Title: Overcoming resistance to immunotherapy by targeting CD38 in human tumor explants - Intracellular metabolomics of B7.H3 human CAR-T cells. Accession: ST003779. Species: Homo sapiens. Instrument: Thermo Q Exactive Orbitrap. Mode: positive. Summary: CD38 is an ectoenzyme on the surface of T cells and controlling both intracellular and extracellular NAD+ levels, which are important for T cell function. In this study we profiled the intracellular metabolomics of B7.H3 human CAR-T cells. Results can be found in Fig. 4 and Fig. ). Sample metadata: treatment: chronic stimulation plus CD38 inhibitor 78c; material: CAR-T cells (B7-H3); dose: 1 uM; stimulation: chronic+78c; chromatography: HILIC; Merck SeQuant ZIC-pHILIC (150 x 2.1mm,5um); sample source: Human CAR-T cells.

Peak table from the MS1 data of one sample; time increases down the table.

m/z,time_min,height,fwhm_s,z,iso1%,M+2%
187.144,9.83,3.3e5,452,-,-,-
85.029,9.83,2.9e5,10,-,-,-
222.030,9.83,2.9e5,10,-,-,-
184.007,9.83,2.7e5,13,-,-,-
320.037,9.83,2.7e5,8,-,-,-
241.082,9.83,2.4e5,22,-,-,-
257.149,9.83,2.4e5,20,-,-,-
192.025,9.85,1.2e6,12,-,-,-
153.071,9.85,1.2e6,12,-,-,-
329.062,9.85,9.3e5,23,1,11,-
185.071,9.85,4.6e5,13,-,-,-
226.038,9.85,4.4e5,14,-,-,-
177.091,9.85,3.7e5,13,-,-,-
219.098,9.85,3.3e5,23,-,-,-
351.044,9.85,2.8e5,17,-,-,-
203.220,9.85,2.5e5,26,-,-,-
171.077,9.87,1.9e6,13,1,9,-
107.066,9.87,1.2e6,9,-,-,-
89.055,9.87,1.1e6,10,-,-,-
156.042,9.87,6.4e5,10,-,-,-
131.034,9.87,5.2e5,10,-,-,-
103.059,9.87,3.3e5,12,-,-,-
198.038,9.87,2.4e5,12,-,-,-
206.056,9.89,2.2e6,13,-,-,-
148.054,9.89,1.2e6,14,-,-,-
125.000,9.89,8.0e5,12,-,-,-
232.093,9.89,5.9e5,19,-,-,-
148.069,9.89,4.8e5,10,-,-,-
135.061,9.89,2.9e5,13,-,-,-
306.130,9.89,2.8e5,26,-,-,-
170.043,9.89,2.5e5,9,-,-,-
160.108,9.91,1.0e6,48,-,-,-
340.028,9.91,7.3e5,16,-,-,-
134.118,9.91,6.7e5,22,-,-,-
198.085,9.91,4.0e5,10,-,-,-
263.050,9.91,3.1e5,13,-,-,-
214.007,9.91,2.6e5,13,-,-,-
184.067,9.93,7.0e5,5,-,-,-
285.154,9.93,2.4e5,12,-,-,-
256.093,9.95,1.8e6,26,-,-,-
212.104,9.95,6.4e5,48,-,-,-
337.136,9.95,3.7e5,10,-,-,-
113.071,9.95,3.5e5,21,-,-,-
285.120,9.95,3.2e5,13,-,-,-
815.512,9.95,2.4e5,13,-,-,-
504.181,9.97,7.9e5,14,1,26,-
130.098,9.97,6.4e5,24,-,-,-
228.038,9.97,6.4e5,17,-,-,-
164.056,9.97,6.1e5,24,-,-,-
482.199,9.97,5.9e5,13,1,23,-
357.123,9.97,4.5e5,13,-,-,-
142.098,9.97,4.4e5,24,-,-,-
178.009,10.01,4.8e5,9,-,-,-
183.020,10.01,2.5e5,8,-,-,-
212.065,10.03,1.8e6,14,-,-,-
190.083,10.03,7.2e5,14,-,-,-
307.064,10.03,3.6e5,14,-,-,-
336.141,10.03,2.4e5,12,-,-,-
88.040,10.05,1.2e6,9,-,-,-
116.034,10.05,6.2e5,8,-,-,-
121.045,10.05,3.2e5,8,-,-,-
193.009,10.05,2.9e5,9,-,-,-
92.047,10.06,5.8e5,9,-,-,-
357.141,10.06,4.9e5,20,-,-,-
74.024,10.06,3.2e5,15,-,-,-
98.984,10.08,8.1e5,10,-,-,-
140.011,10.08,3.7e5,9,-,-,-
216.985,10.08,3.4e5,9,-,-,-
214.083,10.08,2.6e5,28,-,-,-
173.021,10.10,1.8e6,9,-,-,-
195.003,10.10,5.9e5,9,-,-,-
250.051,10.10,5.6e5,61,-,-,-
450.020,10.10,5.0e5,14,-,-,-
325.113,10.10,4.3e5,28,-,-,-
355.147,10.10,3.1e5,8,-,-,-
261.072,10.10,2.8e5,12,-,-,-
366.109,10.12,1.0e6,17,-,-,-
381.080,10.12,9.9e5,16,-,-,-
262.104,10.12,7.8e5,17,-,-,-
212.104,10.12,4.4e5,22,-,-,-
293.098,10.14,7.4e5,12,-,-,-
310.114,10.14,3.7e5,14,-,-,-
229.130,10.14,2.8e5,23,-,-,-
301.053,10.16,4.4e5,14,-,-,-
260.070,10.16,4.0e5,23,-,-,-
343.075,10.16,3.2e5,14,-,-,-
271.104,10.18,3.2e5,14,-,-,-
314.009,10.18,2.7e5,21,-,-,-
489.116,10.20,2.2e6,10,1,19,-
104.107,10.20,2.0e6,20,-,-,-
169.098,10.20,4.6e5,21,-,-,-
287.159,10.20,3.2e5,13,-,-,-
112.051,10.20,2.7e5,32,-,-,-
226.009,10.20,2.4e5,13,-,-,-
166.065,10.22,2.1e6,21,-,-,-
236.124,10.22,4.9e5,15,-,-,-
370.004,10.24,3.9e5,13,-,-,-
291.031,10.24,2.5e5,16,-,-,-
210.035,10.26,1.3e6,16,1,9,-
269.049,10.26,6.9e5,17,-,-,-
198.124,10.26,3.5e5,39,-,-,-
382.086,10.26,2.5e5,15,-,-,-
83.061,10.28,2.2e6,10,1,7,-
144.982,10.28,1.8e6,305,-,-,-
114.066,10.28,1.2e6,12,-,-,-
383.085,10.28,9.4e5,9,1,17,-
146.981,10.28,8.3e5,293,-,-,-
292.027,10.28,8.0e5,17,-,-,-
361.103,10.28,7.3e5,8,1,18,-
339.121,10.28,6.9e5,10,-,-,-
192.068,10.28,6.7e5,20,-,-,-
212.044,10.28,6.5e5,9,-,-,-
199.072,10.28,5.8e5,23,-,-,-
146.166,10.28,5.7e5,46,-,-,-
153.066,10.28,5.3e5,23,-,-,-
190.119,10.28,5.1e5,17,-,-,-
132.077,10.28,4.9e5,12,-,-,-
348.023,10.28,3.7e5,22,-,-,-
138.055,10.28,3.5e5,17,-,-,-
276.119,10.28,3.1e5,22,-,-,-
302.099,10.30,1.3e6,17,1,12,-
608.090,10.30,8.5e5,13,1,23,-
244.049,10.30,8.4e5,17,-,-,-
377.159,10.30,3.6e5,10,-,-,-
630.072,10.30,2.8e5,15,-,-,-
245.113,10.32,1.2e6,13,1,12,-
166.083,10.32,5.3e5,13,-,-,-
166.130,10.32,5.0e5,8,-,-,-
72.044,10.32,3.2e5,16,-,-,-
198.040,10.32,2.7e5,15,-,-,-
167.068,10.34,1.2e6,19,-,-,-
205.082,10.34,8.7e5,13,-,-,-
166.015,10.34,6.2e5,9,-,-,-
204.087,10.34,3.8e5,17,-,-,-
206.114,10.35,5.4e5,20,-,-,-
252.048,10.35,2.7e5,13,-,-,-
747.470,10.35,2.5e5,5,-,-,-
320.109,10.39,1.1e6,15,1,15,-
156.988,10.41,3.4e5,29,-,-,-
174.998,10.43,6.3e5,27,-,-,-
386.120,10.43,4.8e5,12,-,-,-
212.056,10.43,4.5e5,14,-,-,-
236.998,10.43,3.9e5,29,-,-,-
451.008,10.43,3.5e5,22,-,-,-
193.134,10.43,2.6e5,423,-,-,-
190.098,10.43,2.5e5,43,-,-,-
360.102,10.43,2.4e5,32,-,-,-
244.093,10.45,1.3e6,14,1,11,-
259.056,10.45,3.4e5,12,-,-,-
320.061,10.45,2.9e5,19,-,-,-
289.067,10.45,2.8e5,12,-,-,-
469.019,10.45,2.5e5,21,-,-,-
428.177,10.47,6.9e5,12,1,22,-
257.077,10.47,5.9e5,13,-,-,-
276.072,10.47,2.4e5,19,-,-,-
351.044,10.49,1.1e6,10,-,-,-
255.009,10.49,1.0e6,26,-,-,-
191.067,10.49,1.0e6,15,-,-,-
329.062,10.49,9.1e5,12,1,12,-
258.061,10.49,7.3e5,14,-,-,-
216.098,10.49,3.3e5,22,-,-,-
226.180,10.49,2.8e5,365,-,-,-
189.124,10.49,2.6e5,131,-,-,-
285.072,10.51,8.4e5,9,1,13,-
173.056,10.51,3.2e5,15,-,-,-
332.045,10.51,2.8e5,16,-,-,-
213.048,10.51,2.4e5,14,-,-,-
292.114,10.53,4.3e5,17,-,-,-
218.066,10.53,2.9e5,20,-,-,-
242.066,10.53,2.6e5,20,-,-,-
271.104,10.53,2.4e5,16,-,-,-
338.120,10.55,1.9e6,17,-,-,-
210.061,10.55,1.9e6,13,1,8,-
278.087,10.55,1.6e6,13,1,12,-
192.051,10.55,1.5e6,13,-,-,-
233.027,10.55,7.5e5,10,-,-,-
236.077,10.55,4.9e5,21,-,-,-
174.040,10.55,4.1e5,19,-,-,-
206.066,10.55,3.2e5,12,-,-,-
322.077,10.55,3.0e5,17,-,-,-
264.072,10.55,2.9e5,15,-,-,-
296.098,10.57,1.3e6,13,1,13,-
235.093,10.57,1.3e6,10,1,9,-
172.108,10.57,1.2e6,27,-,-,-
251.041,10.59,1.6e6,10,-,-,-
271.028,10.59,1.5e6,12,-,-,-
248.042,10.59,8.7e5,10,-,-,-
263.088,10.59,6.4e5,29,-,-,-
164.056,10.59,3.1e5,15,-,-,-
287.001,10.59,2.7e5,13,-,-,-
263.013,10.59,2.5e5,12,-,-,-
291.083,10.61,6.1e5,13,-,-,-
250.045,10.61,3.0e5,10,-,-,-
309.095,10.61,2.6e5,30,-,-,-
282.072,10.63,2.4e5,15,-,-,-
127.050,10.64,8.3e5,15,-,-,-
142.027,10.64,6.3e5,12,-,-,-
166.098,10.64,3.7e5,155,-,-,-
244.045,10.64,2.7e5,12,-,-,-
228.098,10.66,1.0e6,30,-,-,-
